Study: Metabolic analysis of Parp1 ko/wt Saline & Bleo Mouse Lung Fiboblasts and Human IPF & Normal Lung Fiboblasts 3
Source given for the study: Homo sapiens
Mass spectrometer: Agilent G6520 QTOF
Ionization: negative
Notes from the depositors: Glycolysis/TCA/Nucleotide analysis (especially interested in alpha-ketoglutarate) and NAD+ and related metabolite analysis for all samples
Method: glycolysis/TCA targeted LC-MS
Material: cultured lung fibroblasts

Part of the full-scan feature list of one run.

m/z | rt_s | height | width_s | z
402.991 | 977 | 1.1e3 | 21 | -
261.056 | 978 | 1.3e3 | 10 | -
387.016 | 978 | 7.5e2 | 27 | -
477.918 | 979 | 8.7e2 | 27 | -
171.135 | 980 | 1.1e3 | 20 | -
984.012 | 980 | 1.0e3 | 9 | -
354.051 | 980 | 9.1e2 | 14 | -
249.032 | 982 | 2.4e3 | 21 | -
472.242 | 982 | 8.0e2 | 12 | -
347.030 | 982 | 7.1e2 | 8 | -
318.074 | 983 | 1.8e3 | 18 | -
611.148 | 984 | 7.4e2 | 17 | -
311.218 | 985 | 1.5e3 | 11 | -
226.995 | 986 | 1.3e3 | 14 | -
286.912 | 986 | 9.8e2 | 18 | -
325.020 | 986 | 9.1e2 | 5 | -
310.097 | 987 | 7.2e2 | 7 | -
232.923 | 989 | 2.3e3 | 18 | -
285.203 | 989 | 1.3e3 | 9 | -
171.101 | 989 | 1.3e3 | 103 | -
176.044 | 989 | 1.3e3 | 23 | -
470.253 | 989 | 7.8e2 | 22 | -
226.999 | 990 | 1.2e3 | 14 | -
279.072 | 990 | 7.1e2 | 9 | -
257.175 | 991 | 1.6e3 | 7 | -
807.991 | 991 | 1.3e3 | 29 | -
174.954 | 991 | 8.5e2 | 21 | -
130.050 | 992 | 3.0e3 | 9 | -
188.055 | 992 | 2.3e3 | 11 | -
959.977 | 992 | 1.4e3 | 104 | -
145.013 | 992 | 1.2e3 | 24 | -
233.077 | 992 | 1.0e3 | 11 | -
611.141 | 993 | 1.7e3 | 27 | -
156.989 | 993 | 1.6e3 | 84 | -
152.938 | 993 | 1.3e3 | 28 | -
210.029 | 993 | 1.1e3 | 14 | -
136.934 | 993 | 1.1e3 | 30 | -
274.102 | 993 | 7.8e2 | 6 | -
114.925 | 993 | 7.2e2 | 23 | -
118.970 | 993 | 7.0e2 | 17 | -
176.983 | 995 | 1.8e3 | 67 | -
299.003 | 995 | 7.3e2 | 56 | -
173.081 | 996 | 1.1e3 | 18 | -
145.052 | 997 | 1.1e3 | 12 | -
309.094 | 997 | 9.1e2 | 5 | -
671.095 | 998 | 8.4e2 | 13 | 1
131.035 | 998 | 8.4e2 | 10 | -
148.032 | 998 | 7.4e2 | 11 | -
192.958 | 999 | 1.5e3 | 18 | -
635.118 | 999 | 1.1e3 | 9 | -
256.236 | 1000 | 2.3e3 | 410 | -
190.972 | 1000 | 1.6e3 | 16 | -
136.983 | 1000 | 8.3e2 | 16 | -
983.998 | 1001 | 9.5e2 | 17 | -
117.016 | 1002 | 1.8e3 | 14 | -
143.106 | 1002 | 1.2e3 | 107 | -
687.075 | 1002 | 1.0e3 | 14 | 1
230.923 | 1002 | 8.9e2 | 12 | -
289.017 | 1003 | 1.9e3 | 5 | -
154.993 | 1003 | 1.6e3 | 15 | -
651.102 | 1003 | 1.2e3 | 14 | 1
209.028 | 1003 | 7.9e2 | 9 | -
322.043 | 1004 | 1.2e3 | 16 | -
635.127 | 1004 | 9.7e2 | 19 | -
173.960 | 1004 | 7.6e2 | 14 | -
275.020 | 1005 | 1.8e3 | 12 | -
308.991 | 1006 | 1.8e3 | 11 | -
257.042 | 1006 | 1.6e3 | 13 | -
156.994 | 1006 | 1.6e3 | 4 | -
142.020 | 1007 | 8.9e2 | 16 | -
624.049 | 1008 | 1.8e3 | 12 | 1
363.029 | 1008 | 1.0e3 | 7 | -
385.010 | 1008 | 9.2e2 | 8 | -
536.075 | 1009 | 1.3e3 | 9 | -
194.943 | 1009 | 7.4e2 | 35 | -
302.943 | 1010 | 3.0e3 | 13 | -
304.942 | 1010 | 1.4e3 | 12 | -
379.069 | 1010 | 7.3e2 | 9 | -
288.965 | 1011 | 1.7e3 | 11 | -
284.270 | 1011 | 1.1e3 | 6 | -
258.039 | 1011 | 9.3e2 | 18 | -
481.010 | 1011 | 8.6e2 | 11 | -
286.970 | 1012 | 2.8e3 | 15 | -
496.981 | 1012 | 1.4e3 | 11 | -
438.973 | 1012 | 7.7e2 | 7 | -
332.043 | 1013 | 2.7e3 | 13 | -
401.023 | 1013 | 1.6e3 | 10 | -
896.016 | 1013 | 1.4e3 | 35 | -
326.983 | 1014 | 2.2e3 | 8 | -
511.020 | 1014 | 1.7e3 | 12 | -
311.013 | 1014 | 1.3e3 | 13 | -
273.038 | 1014 | 1.1e3 | 7 | -
243.026 | 1015 | 1.8e3 | 13 | -
78.959 | 1015 | 1.7e3 | 17 | -
431.034 | 1015 | 1.7e3 | 13 | -
306.989 | 1015 | 1.6e3 | 7 | -
211.000 | 1015 | 1.5e3 | 11 | -
560.077 | 1015 | 1.3e3 | 12 | -
264.040 | 1015 | 1.2e3 | 11 | -
468.987 | 1015 | 9.0e2 | 8 | -
130.086 | 1015 | 7.5e2 | 21 | -
323.000 | 1015 | 7.1e2 | 12 | -
520.056 | 1016 | 8.6e2 | 5 | -
526.995 | 1017 | 1.9e3 | 15 | -
686.137 | 1017 | 1.0e3 | 17 | -
618.083 | 1018 | 2.2e3 | 17 | -
236.984 | 1018 | 1.6e3 | 4 | -
431.030 | 1018 | 1.5e3 | 9 | -
241.216 | 1018 | 1.4e3 | 46 | -
807.985 | 1018 | 1.2e3 | 12 | 1
348.086 | 1018 | 1.1e3 | 16 | -
227.201 | 1018 | 1.1e3 | 110 | -
391.569 | 1018 | 1.0e3 | 17 | -
348.968 | 1018 | 9.5e2 | 11 | -
536.092 | 1018 | 8.0e2 | 7 | -
525.069 | 1019 | 2.1e3 | 15 | -
571.040 | 1019 | 1.3e3 | 15 | -
424.951 | 1019 | 7.1e2 | 9 | -
822.101 | 1019 | 7.0e2 | 18 | -
386.998 | 1020 | 2.2e3 | 12 | -
306.988 | 1020 | 1.6e3 | 18 | -
303.029 | 1020 | 1.5e3 | 18 | 2
319.039 | 1020 | 1.5e3 | 17 | -
346.992 | 1020 | 1.1e3 | 9 | -
390.910 | 1020 | 9.7e2 | 23 | -
351.055 | 1021 | 2.4e3 | 9 | -
305.042 | 1021 | 2.1e3 | 21 | -
191.018 | 1021 | 1.3e3 | 11 | -
192.955 | 1021 | 1.2e3 | 10 | -
341.019 | 1021 | 1.2e3 | 8 | -
435.064 | 1021 | 1.1e3 | 16 | -
300.980 | 1021 | 1.0e3 | 15 | -
408.976 | 1021 | 1.0e3 | 10 | -
726.020 | 1021 | 9.6e2 | 12 | -
367.009 | 1021 | 7.5e2 | 14 | -
686.010 | 1021 | 7.1e2 | 18 | -
378.970 | 1022 | 3.1e3 | 13 | -
176.982 | 1022 | 1.7e3 | 40 | -
281.001 | 1022 | 1.4e3 | 13 | -
284.267 | 1022 | 1.3e3 | 89 | -
654.973 | 1022 | 1.2e3 | 11 | -
216.911 | 1022 | 1.0e3 | 9 | -
119.136 | 1022 | 1.0e3 | 8 | -
188.961 | 1022 | 8.9e2 | 12 | -
638.994 | 1022 | 7.6e2 | 11 | -
396.942 | 1022 | 7.3e2 | 13 | -
384.980 | 1022 | 7.3e2 | 16 | -
174.952 | 1023 | 1.1e3 | 4 | -
118.942 | 1023 | 9.9e2 | 12 | -
630.945 | 1023 | 9.5e2 | 16 | -
676.956 | 1023 | 7.8e2 | 8 | -
839.014 | 1023 | 7.5e2 | 15 | -
904.057 | 1024 | 1.6e3 | 15 | -
910.063 | 1024 | 1.2e3 | 18 | 1
614.964 | 1024 | 1.0e3 | 10 | -
609.073 | 1024 | 1.0e3 | 15 | -
176.044 | 1024 | 9.1e2 | 53 | -
681.987 | 1024 | 9.0e2 | 19 | -
763.970 | 1024 | 8.5e2 | 7 | -
200.056 | 1024 | 8.5e2 | 19 | -
619.088 | 1024 | 7.7e2 | 12 | -
336.998 | 1025 | 2.8e3 | 15 | -
318.978 | 1025 | 2.0e3 | 22 | -
494.044 | 1025 | 1.6e3 | 15 | -
942.016 | 1025 | 1.3e3 | 13 | -
160.961 | 1025 | 1.2e3 | 18 | -
817.035 | 1025 | 9.2e2 | 15 | -
666.010 | 1025 | 9.1e2 | 18 | -
190.034 | 1025 | 8.5e2 | 14 | -
755.975 | 1025 | 8.4e2 | 11 | -
334.951 | 1026 | 3.0e3 | 17 | -
429.016 | 1026 | 2.2e3 | 7 | -
926.039 | 1026 | 2.0e3 | 17 | -
888.083 | 1026 | 1.6e3 | 12 | -
341.023 | 1026 | 1.2e3 | 12 | -
717.964 | 1026 | 1.1e3 | 21 | -
246.972 | 1026 | 1.0e3 | 10 | -
741.992 | 1026 | 8.2e2 | 11 | -
466.976 | 1026 | 7.2e2 | 13 | -
382.101 | 1028 | 1.2e3 | 12 | -
380.000 | 1028 | 1.2e3 | 12 | -
676.946 | 1028 | 1.1e3 | 4 | -
535.034 | 1028 | 1.0e3 | 5 | -
193.053 | 1028 | 1.0e3 | 87 | -
847.054 | 1028 | 9.6e2 | 10 | -
147.030 | 1028 | 8.9e2 | 24 | -
1080.007 | 1028 | 7.8e2 | 60 | -
582.071 | 1029 | 2.8e3 | 10 | 1
282.021 | 1029 | 2.0e3 | 10 | -
395.974 | 1029 | 1.8e3 | 14 | -
429.021 | 1029 | 1.6e3 | 16 | 1
620.034 | 1029 | 1.2e3 | 9 | -
703.985 | 1029 | 8.3e2 | 22 | -
208.073 | 1029 | 7.3e2 | 18 | -
863.031 | 1030 | 1.5e3 | 9 | -
885.012 | 1030 | 1.4e3 | 10 | 1
900.988 | 1030 | 1.0e3 | 8 | -
152.938 | 1030 | 9.3e2 | 44 | -
624.980 | 1030 | 8.3e2 | 12 | -
246.967 | 1030 | 8.0e2 | 11 | -
